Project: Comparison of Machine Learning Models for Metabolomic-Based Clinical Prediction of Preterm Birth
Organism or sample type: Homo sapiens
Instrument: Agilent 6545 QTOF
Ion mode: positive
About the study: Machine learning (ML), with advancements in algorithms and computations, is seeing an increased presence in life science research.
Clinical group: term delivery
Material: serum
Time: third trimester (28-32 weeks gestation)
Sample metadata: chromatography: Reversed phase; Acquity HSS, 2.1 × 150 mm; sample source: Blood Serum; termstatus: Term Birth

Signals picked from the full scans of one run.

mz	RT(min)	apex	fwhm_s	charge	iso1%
82.022	7.35	3.5e2	2	-	-
323.080	7.35	1.2e3	4	-	-
351.177	7.35	5.8e2	6	-	-
105.033	7.36	1.6e3	4	-	-
477.301	7.36	1.2e3	10	-	-
340.069	7.36	3.4e2	2	-	-
390.252	7.36	6.3e2	10	-	-
277.083	7.37	5.3e2	6	-	-
243.055	7.37	5.2e2	3	-	-
117.091	7.37	4.9e2	4	-	-
565.352	7.37	4.9e2	12	-	-
521.327	7.39	7.2e2	11	-	-
158.154	7.39	5.2e2	3	-	-
332.182	7.39	3.7e2	6	-	-
296.255	7.39	8.8e2	3	-	-
311.182	7.39	3.8e2	8	-	-
205.143	7.41	5.5e2	3	-	-
367.172	7.41	3.8e2	6	-	-
248.117	7.42	1.1e3	3	2	31
172.028	7.42	9.8e2	6	-	-
249.146	7.42	7.5e2	10	-	-
357.192	7.42	4.2e2	3	-	-
267.156	7.42	3.8e2	6	-	-
117.959	7.42	3.4e2	14	-	-
109.101	7.42	8.7e2	5	-	-
309.128	7.43	1.4e3	4	-	-
511.233	7.43	1.2e3	3	1	34
247.620	7.43	5.3e2	2	-	-
365.192	7.43	3.6e2	4	-	-
129.057	7.43	3.5e2	4	-	-
378.059	7.43	3.5e2	4	-	-
319.082	7.44	1.3e3	4	-	-
371.097	7.44	1.2e3	4	-	-
230.248	7.44	1.2e3	5	-	-
365.125	7.44	1.1e3	3	-	-
240.129	7.44	1.1e3	4	-	-
275.116	7.44	1.1e3	3	-	-
355.194	7.44	9.9e2	3	2	42
461.268	7.44	9.6e2	3	-	-
230.144	7.44	8.5e2	4	2	42
339.218	7.44	8.5e2	3	2	49
342.263	7.44	6.6e2	5	-	-
369.188	7.44	5.7e2	6	-	-
145.122	7.44	5.7e2	5	-	-
349.203	7.44	5.6e2	3	-	-
475.256	7.44	5.2e2	2	-	-
170.584	7.44	5.1e2	6	-	-
388.088	7.44	4.8e2	4	-	-
373.664	7.44	4.8e2	3	-	-
374.166	7.44	4.5e2	3	-	-
178.069	7.44	4.1e2	3	-	-
459.291	7.44	1.6e3	3	-	-
247.122	7.44	1.0e3	3	-	-
481.273	7.44	7.8e2	3	-	-
107.966	7.44	6.7e2	7	-	-
366.182	7.44	5.2e2	3	-	-
299.145	7.44	4.6e2	4	-	-
512.203	7.44	4.6e2	3	-	-
293.082	7.44	4.2e2	6	-	-
441.208	7.44	3.7e2	3	-	-
318.075	7.45	1.6e3	5	-	-
57.069	7.45	1.2e3	5	-	-
313.097	7.45	9.6e2	6	-	-
175.080	7.45	6.8e2	6	-	-
257.106	7.45	5.9e2	5	-	-
325.093	7.45	4.7e2	4	-	-
276.156	7.45	3.5e2	2	-	-
293.172	7.45	1.1e3	8	-	-
245.620	7.45	5.8e2	3	-	-
112.991	7.45	5.5e2	5	-	-
265.141	7.45	4.1e2	17	-	-
309.166	7.46	7.9e2	7	-	-
307.151	7.46	6.0e2	9	-	-
295.187	7.46	4.1e2	10	-	-
235.130	7.46	3.7e2	5	-	-
245.115	7.46	1.2e3	4	-	-
293.135	7.46	6.7e2	7	-	-
140.068	7.46	5.7e2	13	-	-
349.158	7.46	5.6e2	5	-	-
281.134	7.46	5.2e2	7	-	-
353.192	7.47	5.6e2	6	-	-
369.224	7.47	4.5e2	3	-	-
251.162	7.47	3.6e2	4	-	-
313.198	7.48	5.3e2	7	-	-
289.139	7.48	4.5e2	3	-	-
290.268	7.48	1.3e3	4	-	-
279.156	7.48	1.1e3	5	-	-
359.203	7.50	9.2e2	7	-	-
315.177	7.50	7.5e2	4	-	-
299.182	7.50	4.5e2	6	-	-
237.146	7.50	1.3e3	5	-	-
385.182	7.50	6.6e2	9	-	-
387.234	7.50	5.4e2	9	-	-
343.208	7.50	5.4e2	7	-	-
261.169	7.51	8.6e2	3	-	-
247.130	7.51	6.7e2	6	-	-
431.260	7.51	4.3e2	6	-	-
229.143	7.51	4.2e2	7	-	-
403.229	7.52	6.6e2	10	1	40
429.275	7.52	3.6e2	9	-	-
211.131	7.52	1.0e3	4	-	-
170.576	7.52	5.7e2	2	-	-
243.158	7.53	1.6e3	4	-	-
311.145	7.53	5.1e2	9	-	-
484.794	7.54	8.0e2	10	-	-
277.141	7.54	4.0e2	12	-	-
550.833	7.55	5.2e2	10	-	-
415.775	7.55	3.9e2	9	-	-
463.281	7.55	3.4e2	4	-	-
440.266	7.56	2.0e3	10	2	50
184.169	7.56	1.7e3	4	-	-
506.305	7.56	1.4e3	10	-	-
295.151	7.56	5.1e2	10	-	-
485.295	7.56	3.4e2	4	-	-
207.135	7.56	2.0e3	5	-	-
528.318	7.56	1.1e3	9	2	60
769.490	7.56	5.8e2	11	-	-
437.788	7.56	4.7e2	10	-	-
447.256	7.56	4.7e2	22	-	-
337.161	7.56	4.7e2	8	-	-
572.846	7.56	4.4e2	10	-	-
459.801	7.56	4.1e2	10	2	78
122.096	7.56	3.7e2	2	-	-
111.968	7.56	3.4e2	3	-	-
396.240	7.57	1.7e3	9	-	-
374.227	7.57	8.8e2	10	2	52
418.755	7.57	7.5e2	11	-	-
616.369	7.57	3.7e2	5	-	-
462.781	7.57	8.4e2	9	-	-
506.806	7.57	7.5e2	9	-	-
594.358	7.57	5.9e2	11	2	61
481.814	7.57	5.2e2	11	-	-
484.292	7.58	1.5e3	10	-	-
550.331	7.58	8.6e2	9	-	-
272.258	7.58	5.4e2	2	-	-
451.288	7.58	3.6e2	7	-	-
418.253	7.58	1.7e3	10	-	-
681.437	7.58	1.0e3	9	-	-
396.741	7.58	6.5e2	9	-	-
219.135	7.58	5.3e2	8	-	-
495.314	7.58	3.5e2	4	-	-
462.279	7.59	1.7e3	10	-	-
725.464	7.59	7.5e2	10	-	-
275.089	7.59	4.1e2	2	-	-
503.828	7.59	3.9e2	9	-	-
813.516	7.59	3.8e2	6	-	-
158.154	7.60	9.9e2	4	-	-
148.562	7.60	4.1e2	4	-	-
309.145	7.60	3.6e2	3	-	-
637.411	7.60	7.5e2	10	1	33
302.214	7.61	1.5e3	3	-	-
239.125	7.61	1.0e3	3	-	-
239.162	7.61	8.4e2	4	-	-
301.140	7.61	4.2e2	3	-	-
458.288	7.61	4.0e2	2	-	-
177.007	7.61	3.5e2	11	-	-
572.344	7.62	7.0e2	9	-	-
593.385	7.62	6.6e2	8	-	-
68.993	7.62	1.5e3	54	-	-
270.279	7.63	4.4e2	2	-	-
251.125	7.63	4.3e2	5	-	-
265.140	7.63	3.6e2	7	-	-
132.004	7.63	3.5e2	9	-	-
297.166	7.64	4.7e2	15	-	-
491.281	7.64	4.5e2	15	-	-
86.518	7.64	4.2e2	9	-	-
549.357	7.65	4.0e2	8	-	-
286.143	7.66	1.8e3	3	1	23
249.109	7.67	7.0e2	4	-	-
122.096	7.67	4.0e2	22	-	-
225.128	7.67	3.6e2	4	-	-
385.182	7.67	3.4e2	4	-	-
277.141	7.68	1.5e3	4	-	-
469.269	7.68	4.1e2	8	-	-
186.091	7.68	8.1e2	3	-	-
69.994	7.68	4.1e2	3	-	-
425.243	7.69	4.2e2	11	-	-
535.308	7.69	3.7e2	9	-	-
333.226	7.69	4.6e2	3	-	-
82.022	7.69	3.6e2	6	-	-
267.156	7.70	3.7e2	7	-	-
548.340	7.71	6.5e2	7	-	-
203.104	7.71	7.2e2	4	-	-
288.645	7.71	5.0e2	3	-	-
541.273	7.71	4.0e2	2	-	-
119.960	7.71	3.9e2	16	-	-
266.151	7.71	3.4e2	3	-	-
181.122	7.71	3.4e2	3	-	-
519.294	7.72	4.4e2	4	-	-
253.141	7.73	3.7e2	5	-	-
154.089	7.73	3.7e2	7	-	-
513.295	7.73	3.6e2	7	-	-
229.199	7.73	8.3e2	9	-	-
185.154	7.73	5.7e2	4	-	-
237.146	7.73	4.8e2	9	-	-
297.130	7.73	4.0e2	5	-	-
133.574	7.73	3.9e2	6	-	-
208.133	7.74	1.9e3	3	-	-
184.591	7.74	8.1e2	3	-	-
281.172	7.74	7.3e2	4	-	-
